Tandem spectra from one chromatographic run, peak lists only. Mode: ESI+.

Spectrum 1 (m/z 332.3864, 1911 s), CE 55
66.037	79
101.020	91
233.210	100
249.247	77

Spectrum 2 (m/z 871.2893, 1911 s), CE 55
123.023	59
245.770	67
269.189	59
410.430	72
415.493	86
596.284	100

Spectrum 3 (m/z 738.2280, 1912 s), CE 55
105.965	85
111.990	72
138.038	85
141.835	85
252.058	100
345.053	86
368.181	99
653.737	90

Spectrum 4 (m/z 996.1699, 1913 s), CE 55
91.038	79
106.983	82
262.801	87
305.100	100

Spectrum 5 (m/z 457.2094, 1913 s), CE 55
83.957	81
139.978	87
254.888	100
397.189	97

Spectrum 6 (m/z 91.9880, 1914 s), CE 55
51.947	100
61.117	89
73.030	97

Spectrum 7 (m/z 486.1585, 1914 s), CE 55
55.886	73
59.259	84
75.556	78
76.425	83
79.795	81
95.349	76
118.446	100
157.208	84
256.438	87
333.444	98

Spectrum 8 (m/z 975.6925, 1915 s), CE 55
124.910	84
135.091	98
317.034	100
552.755	85

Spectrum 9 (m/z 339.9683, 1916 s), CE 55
56.676	66
57.720	71
60.762	75
80.238	74
91.316	69
93.578	77
94.789	90
97.594	77
106.735	89
119.479	74
197.172	100
244.352	99
273.380	82
328.052	88

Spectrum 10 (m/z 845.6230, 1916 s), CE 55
61.602	67
77.465	73
90.760	72
93.011	79
110.563	81
115.335	100
269.899	90
813.429	98

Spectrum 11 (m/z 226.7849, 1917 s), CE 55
61.006	73
98.712	73
121.151	84
188.816	100

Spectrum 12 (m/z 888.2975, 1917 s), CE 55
129.079	67
219.898	67
308.930	75
541.108	88
585.441	100
588.833	95
797.321	87

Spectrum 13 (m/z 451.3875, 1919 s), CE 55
99.994	87
150.909	90
189.043	90
409.383	100

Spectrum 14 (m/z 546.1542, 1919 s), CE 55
64.039	81
66.897	88
147.014	87
304.337	100

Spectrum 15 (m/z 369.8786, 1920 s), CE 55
69.036	87
79.879	81
91.986	83
104.123	83
169.192	76
218.103	100

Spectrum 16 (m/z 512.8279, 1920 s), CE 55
65.939	71
80.873	100
115.037	68
150.039	75
173.992	73
250.975	68
381.892	90

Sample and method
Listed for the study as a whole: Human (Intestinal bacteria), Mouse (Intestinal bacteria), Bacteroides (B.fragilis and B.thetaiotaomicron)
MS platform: Thermo Q-Exactive HF
Preparation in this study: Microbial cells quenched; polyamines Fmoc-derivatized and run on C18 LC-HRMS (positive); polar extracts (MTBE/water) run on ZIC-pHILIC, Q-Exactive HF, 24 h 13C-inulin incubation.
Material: microbial cells
Time: 24 h
Treatment: 13C-labelled inulin tracer
Method: Fmoc-derivatization-LC-HRMS
Title: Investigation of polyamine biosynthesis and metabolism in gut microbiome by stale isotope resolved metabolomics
